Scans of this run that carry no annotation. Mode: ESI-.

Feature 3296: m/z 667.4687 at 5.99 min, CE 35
108.1134  92,
122.0668  85,
393.7229  91,
436.4916  87,
552.5414  82,
634.5308  100

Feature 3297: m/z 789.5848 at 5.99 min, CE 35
253.7985  36,
287.7495  39,
301.7585  42,
345.3807  36,
393.2881  43,
414.2814  38,
504.3294  39,
529.8867  36,
557.0968  42,
789.5858  100

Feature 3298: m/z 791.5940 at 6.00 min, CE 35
155.1065  6,
168.1130  7,
397.2434  6,
433.3783  5,
516.4508  26,
534.4611  21,
564.4706  10,
655.5498  5,
745.5812  100,
791.5992  26

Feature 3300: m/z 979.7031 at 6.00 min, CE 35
111.9861  47,
135.9279  55,
152.9935  62,
282.0302  85,
411.7075  78,
484.5170  76,
563.3678  91,
598.3586  100,
707.0093  85

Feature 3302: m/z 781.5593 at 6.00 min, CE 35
202.0542  7,
210.1900  6,
316.8221  7,
345.0993  7,
394.8445  7,
516.4509  33,
534.4625  27,
564.4713  12,
745.5823  100,
781.5579  67

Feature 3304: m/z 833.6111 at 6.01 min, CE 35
112.9850  31,
240.0588  21,
281.2468  36,
425.8765  26,
470.1445  25,
498.2417  24,
580.2734  26,
608.7781  23,
787.4454  57,
833.6126  100

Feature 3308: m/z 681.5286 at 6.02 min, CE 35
121.9010  100,
202.9004  71,
237.9603  76,
246.2696  76,
410.7436  71,
438.3325  65,
438.4352  62,
450.4566  77,
562.5150  72

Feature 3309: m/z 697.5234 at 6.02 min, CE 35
86.9330  65,
116.1087  66,
118.1525  53,
200.0166  65,
274.2379  72,
281.2476  86,
295.2703  61,
530.2873  62,
612.3897  100

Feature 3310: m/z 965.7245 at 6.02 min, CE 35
119.9134  64,
121.9734  58,
213.9910  94,
242.9967  91,
248.8561  88,
340.0630  90,
394.9505  92,
412.1708  100,
473.1602  91

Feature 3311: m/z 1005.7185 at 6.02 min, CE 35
100.9364  54,
120.0801  78,
134.1277  63,
198.0656  86,
254.1193  81,
286.9565  79,
309.8314  86,
324.9436  84,
439.4670  100,
660.5860  90

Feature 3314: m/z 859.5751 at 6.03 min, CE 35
112.9849  100,
192.2013  31,
212.0134  32,
262.0985  35,
277.7173  31,
279.2165  32,
545.7012  31,
675.5776  31,
732.4558  36,
795.5578  83

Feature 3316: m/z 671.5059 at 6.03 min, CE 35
81.1152  66,
86.9270  77,
153.1810  73,
255.2324  100,
294.0422  79,
514.9343  77,
541.2310  78,
563.0088  71

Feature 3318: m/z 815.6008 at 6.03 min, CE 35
179.1070  13,
197.1168  14,
255.2314  24,
257.0732  7,
279.2320  12,
281.2472  7,
458.0459  7,
534.3557  7,
747.5140  15,
815.5995  100

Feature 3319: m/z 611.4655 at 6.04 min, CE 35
75.1031  16,
75.9639  18,
121.8933  22,
259.0596  20,
309.1761  17,
364.1754  21,
373.3784  17,
386.1205  19,
391.2332  21,
611.4662  100

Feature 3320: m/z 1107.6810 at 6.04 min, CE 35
106.8880  30,
109.8600  30,
111.9010  32,
114.0723  36,
219.0007  51,
283.8468  49,
729.8139  52,
1071.7064  100

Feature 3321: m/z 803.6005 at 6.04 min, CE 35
167.1066  7,
179.1069  9,
255.2321  11,
266.8002  8,
279.2305  15,
281.2457  8,
496.0572  7,
529.4018  8,
680.5327  8,
803.6009  100

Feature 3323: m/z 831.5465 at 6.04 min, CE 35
112.9849  100,
172.8844  15,
177.0683  15,
185.1076  15,
258.0479  16,
271.1627  16,
408.3555  17,
456.7552  21,
703.5366  46,
746.5861  32

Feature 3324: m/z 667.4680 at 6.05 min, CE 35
94.5823  8,
103.4619  8,
121.7076  9,
173.4052  100,
223.3280  8,
236.5726  9,
257.4990  10,
273.2222  8,
534.2015  10

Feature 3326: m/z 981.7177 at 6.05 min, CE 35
184.1339  65,
255.2317  100,
278.0421  82,
298.8977  77,
324.0679  81,
413.7915  67,
720.2817  83,
749.2453  86,
910.1548  76,
941.0881  82

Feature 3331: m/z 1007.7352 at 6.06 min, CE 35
131.9930  42,
152.8403  36,
185.1927  46,
281.2470  100,
293.2113  48,
307.9734  50,
310.0328  42,
325.8469  56,
530.4056  54,
769.1124  50

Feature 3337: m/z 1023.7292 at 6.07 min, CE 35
112.1211  27,
120.9978  25,
122.0133  36,
164.1586  33,
213.1684  34,
281.2464  100,
285.0788  36,
388.3602  40,
425.3811  41,
458.4063  43

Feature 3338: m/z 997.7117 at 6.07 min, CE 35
255.2310  100,
301.8593  62,
337.2303  59,
436.3548  63,
449.9042  64,
672.7850  59,
791.6512  64,
877.9208  64,
937.7720  72,
959.5164  60

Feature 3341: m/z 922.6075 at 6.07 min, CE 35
121.9797  8,
290.3639  11,
630.0068  13,
751.1516  14,
876.6013  100

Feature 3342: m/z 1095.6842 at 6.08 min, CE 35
125.1070  10,
232.1457  12,
301.9096  13,
348.0854  14,
648.7295  16,
674.9085  15,
757.7857  13,
974.2895  15,
1015.6819  37,
1059.7065  100

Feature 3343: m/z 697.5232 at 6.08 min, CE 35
178.8137  53,
183.8962  44,
191.8497  46,
276.1105  65,
281.2469  59,
327.9741  55,
427.8801  50,
468.0630  50,
480.2944  100

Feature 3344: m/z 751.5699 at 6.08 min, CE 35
112.9852  23,
122.0259  9,
167.1065  18,
185.1170  12,
239.2574  12,
255.2321  16,
316.2416  12,
389.8847  13,
705.4979  17,
751.5702  100

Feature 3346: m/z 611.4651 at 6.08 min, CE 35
99.0082  19,
207.1012  28,
225.1120  30,
335.0358  19,
414.0226  17,
565.3737  19,
611.4647  100

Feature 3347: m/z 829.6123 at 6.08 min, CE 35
122.0778  18,
178.9799  21,
228.1678  21,
302.0966  20,
331.8581  19,
345.9605  22,
403.1240  22,
619.1678  22,
822.6140  25,
829.6166  100

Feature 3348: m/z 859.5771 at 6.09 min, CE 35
110.8427  29,
112.9848  87,
129.9272  34,
144.9327  41,
162.9468  43,
279.2313  42,
515.8257  47,
562.3846  51,
791.5988  62,
795.5608  100

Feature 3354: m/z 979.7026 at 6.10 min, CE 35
101.0329  52,
106.8479  60,
115.9707  62,
117.0468  67,
135.0809  72,
167.8891  77,
203.1920  84,
416.3296  100

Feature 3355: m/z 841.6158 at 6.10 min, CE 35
179.1071  12,
197.1175  16,
279.2307  22,
281.2472  46,
355.0198  11,
705.5002  13,
773.5367  14,
777.5495  13,
795.5581  34,
841.6153  100

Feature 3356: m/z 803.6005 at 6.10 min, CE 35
99.1193  8,
134.0612  10,
167.1067  17,
279.2330  14,
288.1476  12,
338.9407  12,
615.0253  17,
648.5486  13,
803.5994  100

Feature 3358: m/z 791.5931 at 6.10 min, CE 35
155.1070  11,
253.2156  10,
281.2470  17,
397.2442  7,
516.4512  29,
527.3552  7,
534.4618  23,
564.4716  8,
745.5822  100,
791.6011  78

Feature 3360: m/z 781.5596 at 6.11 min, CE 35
142.8731  9,
161.9810  8,
199.9047  10,
516.4511  26,
528.6528  12,
534.4630  16,
572.3102  12,
716.2319  12,
745.5810  100,
781.5601  59

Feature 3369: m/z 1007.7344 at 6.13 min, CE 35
179.1902  34,
211.0171  35,
241.2193  36,
259.7599  34,
281.2466  100,
293.2113  73,
414.9597  38,
508.7635  53,
663.0688  50,
663.4316  48

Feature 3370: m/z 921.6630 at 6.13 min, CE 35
107.0645  12,
110.9366  12,
238.2958  16,
252.9125  18,
281.1426  16,
451.0024  18,
632.1168  19,
804.2858  18,
859.3449  21,
876.6014  100

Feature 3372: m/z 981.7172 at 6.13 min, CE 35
128.9366  34,
163.0559  43,
206.7926  45,
229.7468  44,
255.2316  100,
255.7211  44,
535.7112  54,
714.4948  54,
744.3632  61,
832.5320  49

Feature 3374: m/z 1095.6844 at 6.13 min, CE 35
154.8038  8,
251.0363  9,
319.0588  8,
338.0187  8,
378.7405  8,
517.5403  9,
844.8617  10,
858.0425  10,
1015.6824  33,
1059.7054  100

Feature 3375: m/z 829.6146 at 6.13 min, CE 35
163.9415  17,
207.9980  18,
275.3055  19,
281.2470  30,
436.0951  19,
551.6215  18,
578.5256  21,
592.0518  19,
825.9121  19,
829.6183  100

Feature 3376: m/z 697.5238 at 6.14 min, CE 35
94.9366  93,
281.2468  98,
480.2956  100,
512.0887  99

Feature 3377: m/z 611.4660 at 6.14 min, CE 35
90.9125  56,
105.0575  56,
276.2504  66,
426.3576  62,
433.2791  64,
565.3773  64,
611.4642  100

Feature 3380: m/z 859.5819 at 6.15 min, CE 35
122.0153  52,
122.0198  42,
172.9411  41,
198.0931  39,
251.8877  48,
395.2767  46,
537.7697  55,
612.4503  55,
671.4959  58,
791.6022  100

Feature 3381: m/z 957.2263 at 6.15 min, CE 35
122.8563  70,
150.9808  80,
165.0399  76,
179.7956  81,
344.7199  100,
412.1114  90,
417.8630  99,
418.6993  98,
463.8336  93,
465.1289  88

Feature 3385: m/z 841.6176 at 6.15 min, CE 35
169.0863  29,
187.8869  29,
210.9847  26,
281.2468  47,
310.8110  28,
491.8493  30,
711.7032  31,
777.5490  32,
795.5616  92,
841.6150  100

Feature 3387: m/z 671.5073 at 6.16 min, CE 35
94.0337  81,
122.0059  100,
217.8531  83,
251.7477  89,
266.2034  87,
371.1679  81,
377.0379  77,
464.6894  84,
494.4251  88,
619.6630  94

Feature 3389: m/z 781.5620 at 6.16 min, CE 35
121.9384  25,
127.1715  19,
151.9007  25,
156.1641  21,
181.8044  23,
237.2719  24,
354.8490  27,
516.4514  49,
745.5808  100,
781.5585  46

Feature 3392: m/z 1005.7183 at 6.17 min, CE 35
257.0025  89,
281.2471  100,
337.0860  82,
337.2690  92,
362.3002  87,
392.1147  95,
392.9658  87,
444.6682  83,
566.0313  92,
669.8336  91

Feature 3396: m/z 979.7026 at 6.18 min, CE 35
142.9301  74,
191.0247  80,
243.8652  96,
275.0093  87,
330.1052  100,
383.1886  87,
875.7177  95

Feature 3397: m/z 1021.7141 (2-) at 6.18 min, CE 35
173.4020  100,
173.4117  41,
240.5577  10,
281.2468  22,
336.5541  9,
373.0159  10,
425.0609  9,
704.6234  9,
807.6658  9,
1209.6089  9

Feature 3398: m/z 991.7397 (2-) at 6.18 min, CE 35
173.4080  100,
263.6068  21,
281.2479  20,
415.2997  17,
536.8242  16,
1160.5602  18,
1246.3419  18,
1349.5533  18,
1641.1294  21,
1744.3955  18

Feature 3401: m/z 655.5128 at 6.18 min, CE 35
80.4685  10,
87.1673  11,
104.5677  11,
169.5863  10,
173.4068  100,
178.3331  11,
286.6128  10

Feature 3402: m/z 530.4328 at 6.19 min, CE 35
80.9228  33,
84.0085  100,
119.0107  30,
121.9086  31,
207.9683  29,
392.4356  30,
427.8062  34,
436.0072  32,
498.0310  38,
517.5920  30

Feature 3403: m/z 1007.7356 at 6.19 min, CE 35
135.9822  24,
204.1805  25,
259.7146  24,
262.1792  23,
281.2470  100,
287.9143  25,
288.8911  31,
565.8827  30,
599.8715  29,
629.9128  33

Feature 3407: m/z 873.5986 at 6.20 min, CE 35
112.9848  100,
211.1297  18,
345.0473  17,
399.2968  16,
406.6594  19,
479.1105  18,
695.4529  19,
759.5997  24,
813.6426  32,
842.8766  16

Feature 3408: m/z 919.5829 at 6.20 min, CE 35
100.9329  94,
115.9199  42,
158.9745  100,
195.9392  19,
306.3813  18,
360.3598  21,
418.9578  22,
741.6057  65,
835.1208  23,
873.6993  28

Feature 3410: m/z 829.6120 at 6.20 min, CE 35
119.0760  52,
121.9716  75,
150.0997  55,
183.1886  65,
297.8041  72,
437.2586  81,
459.6513  71,
599.9894  70,
807.1982  66,
829.6115  100

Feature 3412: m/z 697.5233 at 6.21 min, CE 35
177.9229  56,
281.2470  100,
538.1749  65,
612.3932  63,
677.4182  65

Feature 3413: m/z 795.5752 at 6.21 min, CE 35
116.0712  4,
168.1132  7,
186.1234  5,
364.3555  7,
411.2589  8,
516.4511  31,
534.4614  35,
564.4721  10,
759.5969  100,
795.5742  70

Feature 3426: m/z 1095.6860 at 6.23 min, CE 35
111.9626  17,
121.1290  20,
122.0357  28,
209.0756  28,
451.6514  27,
487.3675  33,
508.7468  36,
531.9227  33,
1059.7046  100

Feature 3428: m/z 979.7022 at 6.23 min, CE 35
102.9899  57,
118.0276  69,
187.0412  79,
192.1781  73,
200.8392  86,
230.8905  83,
262.7634  82,
293.2108  84,
604.6941  100,
694.7263  88

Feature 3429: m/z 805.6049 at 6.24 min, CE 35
517.4548  13,
518.4573  16,
535.4640  14,
536.4681  16,
566.4767  9,
627.5177  10,
628.5222  9,
629.5214  24,
761.4198  12,
761.6050  100

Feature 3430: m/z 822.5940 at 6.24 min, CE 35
171.9039  27,
222.1673  25,
414.7984  25,
439.4879  24,
462.2233  24,
516.4556  25,
541.4152  26,
759.5966  54,
805.0857  25,
822.6014  100

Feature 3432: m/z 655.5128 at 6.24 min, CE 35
112.1081  97,
122.1124  85,
144.9687  84,
145.1670  83,
150.8834  80,
156.1297  88,
163.9900  88,
175.2287  82,
186.8891  93,
468.8830  100

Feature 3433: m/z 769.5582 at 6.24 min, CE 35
212.8906  9,
264.7943  10,
302.8640  11,
304.7066  9,
404.7639  11,
490.4351  53,
508.4464  39,
705.4968  24,
733.5824  100,
769.5581  96

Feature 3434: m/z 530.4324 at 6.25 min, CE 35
84.0085  100,
121.9833  21,
129.1525  20,
204.0764  26

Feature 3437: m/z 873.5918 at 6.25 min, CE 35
112.9849  100,
200.2306  7,
281.2462  8,
366.0926  10,
517.6861  8,
549.0967  9,
759.5973  13,
792.3956  8,
813.6443  10,
873.5980  16

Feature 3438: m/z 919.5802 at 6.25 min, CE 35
100.9329  69,
115.9200  45,
158.9746  100,
171.1049  9,
252.7767  9,
345.2847  10,
502.6701  10,
741.6027  29,
776.9508  11,
873.6971  13

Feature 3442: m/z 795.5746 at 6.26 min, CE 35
116.0706  4,
168.1129  6,
186.1233  5,
364.3558  5,
411.2585  6,
516.4506  35,
534.4611  36,
564.4708  12,
759.5965  100,
795.5740  74

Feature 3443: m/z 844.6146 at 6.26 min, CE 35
110.9736  5,
158.9740  7,
168.1132  9,
182.2139  5,
446.8823  6,
516.4526  27,
534.4620  30,
564.4715  16,
738.2705  6,
759.5973  100

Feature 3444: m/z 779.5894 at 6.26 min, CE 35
116.0707  3,
168.1131  5,
411.2591  7,
490.4355  29,
499.3623  3,
508.4459  29,
538.4563  11,
733.5818  100,
733.6580  4,
779.5972  8

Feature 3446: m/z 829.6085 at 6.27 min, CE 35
95.9853  26,
98.0100  26,
111.0611  32,
113.1511  33,
115.9084  34,
122.0085  40,
278.2711  49,
296.8374  48,
323.9571  54,
829.6124  100

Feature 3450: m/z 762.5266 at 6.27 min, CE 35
265.3035  22,
275.7844  20,
371.6785  19,
411.8961  19,
526.2781  20,
554.5134  20,
701.8691  22,
716.5645  52,
726.5489  41,
762.5272  100

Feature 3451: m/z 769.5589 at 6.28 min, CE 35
100.9330  6,
158.9746  7,
375.2370  8,
462.2843  56,
546.4874  13,
564.4971  14,
594.3807  82,
726.4782  34,
726.5500  100,
734.5848  9

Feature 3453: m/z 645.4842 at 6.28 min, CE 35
128.0033  53,
220.2421  54,
239.8557  59,
258.9653  62,
509.3269  100,
524.6597  68,
545.7242  61,
599.3780  74

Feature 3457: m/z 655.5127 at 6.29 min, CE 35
91.9603  85,
93.0288  69,
255.7514  83,
570.3484  100

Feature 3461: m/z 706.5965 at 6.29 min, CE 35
129.8763  18,
205.0254  18,
255.8687  20,
257.2121  26,
355.3652  21,
560.5062  24,
642.5845  70,
660.5951  100

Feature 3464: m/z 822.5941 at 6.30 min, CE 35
90.0999  17,
112.8615  25,
113.8793  23,
117.1590  22,
122.0249  27,
177.8170  28,
759.5970  52,
777.9608  38,
781.1634  33,
822.6010  100

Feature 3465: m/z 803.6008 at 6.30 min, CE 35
165.9916  9,
185.1171  7,
216.2226  8,
225.7927  7,
255.2313  16,
281.2471  9,
531.0167  8,
691.4926  8,
703.3224  7,
803.6001  100

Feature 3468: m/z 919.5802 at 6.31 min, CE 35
100.9329  68,
115.9199  51,
121.9324  11,
134.9955  8,
158.9746  100,
282.9815  10,
524.3447  11,
585.3569  14,
741.6042  50,
873.7001  16

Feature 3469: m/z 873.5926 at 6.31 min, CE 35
111.9327  6,
112.9848  100,
121.8706  10,
155.8252  8,
196.9849  10,
629.4891  14,
759.5982  28,
813.6459  49

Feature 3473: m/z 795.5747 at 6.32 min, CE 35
130.0863  6,
168.1131  6,
186.1234  6,
364.3559  5,
411.2592  7,
516.4510  38,
534.4616  33,
564.4717  14,
759.5967  100,
795.5745  74

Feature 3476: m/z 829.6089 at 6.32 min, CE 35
121.8483  17,
121.9309  17,
183.0384  20,
207.2660  21,
361.6531  24,
642.9362  22,
730.7658  24,
827.6629  24,
829.6142  100

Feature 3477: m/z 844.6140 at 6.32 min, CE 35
125.1508  19,
148.9496  23,
158.9749  20,
243.8495  27,
341.1202  20,
400.0435  23,
460.0854  25,
499.8254  28,
639.1194  28,
760.6004  100

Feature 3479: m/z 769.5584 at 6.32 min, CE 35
186.1237  9,
223.8136  9,
319.7991  9,
403.9516  9,
457.3868  10,
490.4362  30,
508.4457  40,
705.4988  14,
733.5823  100,
769.5570  73

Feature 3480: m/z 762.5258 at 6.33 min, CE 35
176.1027  49,
192.1240  44,
198.8674  41,
249.7336  48,
387.1446  55,
434.1877  54,
498.3061  57,
538.8955  50,
726.5505  79,
762.5215  100

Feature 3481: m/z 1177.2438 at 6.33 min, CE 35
121.9144  38,
186.9948  50,
223.0266  100,
357.0128  74,
411.1851  66,
661.6401  67,
707.5371  65,
896.6797  58

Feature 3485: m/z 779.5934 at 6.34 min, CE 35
169.1221  8,
255.2314  6,
297.2421  5,
411.2589  6,
490.4354  29,
499.3595  8,
508.4456  27,
538.4555  16,
733.5815  100,
779.5996  60

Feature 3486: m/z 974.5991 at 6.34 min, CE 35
97.8932  11,
101.8899  11,
112.9849  49,
120.0915  16,
121.8431  15,
133.0946  16,
200.9776  18,
246.2510  18,
860.6057  100

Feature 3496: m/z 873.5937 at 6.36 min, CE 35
102.9562  26,
112.9848  75,
264.1714  20,
581.4662  19,
635.8690  20,
686.2427  19,
687.5415  53,
740.0185  20,
813.6439  100,
873.6007  27

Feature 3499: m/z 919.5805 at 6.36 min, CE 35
100.9330  25,
115.9199  20,
158.9747  44,
345.0034  23,
545.6420  23,
582.8323  22,
741.6030  100,
869.6553  24,
873.6993  38,
901.0704  27

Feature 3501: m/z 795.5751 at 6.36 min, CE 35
259.1649  6,
411.3759  6,
433.3780  8,
516.4515  36,
534.4609  40,
564.4714  17,
614.2570  6,
759.5967  100,
763.4966  7,
795.5765  88

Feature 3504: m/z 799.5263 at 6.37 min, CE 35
96.9594  100,
96.9690  17,
198.1433  10,
242.8307  11,
430.4823  12,
538.8010  13,
590.1989  12,
687.5414  19,
770.7412  14,
799.5299  30

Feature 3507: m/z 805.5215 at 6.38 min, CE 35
102.9561  5,
168.1133  5,
281.2470  5,
411.2585  5,
516.4514  27,
534.4618  23,
564.4719  12,
627.5181  69,
687.5425  6,
759.6025  100

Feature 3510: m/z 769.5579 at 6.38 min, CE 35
148.9797  50,
160.8032  61,
221.9622  71,
245.2252  69,
511.9161  100,
705.4930  85,
733.5864  85,
769.5543  83

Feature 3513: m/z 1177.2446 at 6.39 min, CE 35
213.7961  62,
223.0271  100,
225.0060  72,
231.2650  71,
276.7450  72,
343.0992  95,
368.3727  65,
480.2169  68,
505.3437  62,
548.4899  70

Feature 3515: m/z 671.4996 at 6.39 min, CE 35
175.9790  98,
293.0446  86,
322.8976  80,
419.3241  92,
525.5688  100,
552.2706  84,
603.0652  99

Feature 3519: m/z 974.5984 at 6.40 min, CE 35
214.2214  75,
224.1796  83,
236.9303  78,
259.1513  86,
293.0089  100,
381.8190  88,
570.1406  98,
626.6132  86,
860.6022  93,
879.2627  94

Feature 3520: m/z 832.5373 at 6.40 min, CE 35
129.9751  34,
237.9207  14,
266.1189  16,
291.7998  16,
345.0853  15,
543.4722  17,
654.3480  20,
688.5446  50,
786.4457  78,
786.6162  100

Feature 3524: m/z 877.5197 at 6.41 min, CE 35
103.0017  3,
118.9652  4,
146.9603  50,
174.9550  100,
262.7322  5,
397.8497  6,
699.5572  54,
741.6050  45,
831.6542  41

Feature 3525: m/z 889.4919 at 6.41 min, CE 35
152.8779  32,
186.0293  30,
196.1506  32,
326.9022  33,
353.9279  33,
387.7874  37,
470.7761  38,
687.5399  64,
745.1478  43,
821.5064  100

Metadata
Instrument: Obitrap ID-X Tribrid
Method: HILIC, negative ESI, metabolomics
Run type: pooled QC
Sample: material: Bone
Study: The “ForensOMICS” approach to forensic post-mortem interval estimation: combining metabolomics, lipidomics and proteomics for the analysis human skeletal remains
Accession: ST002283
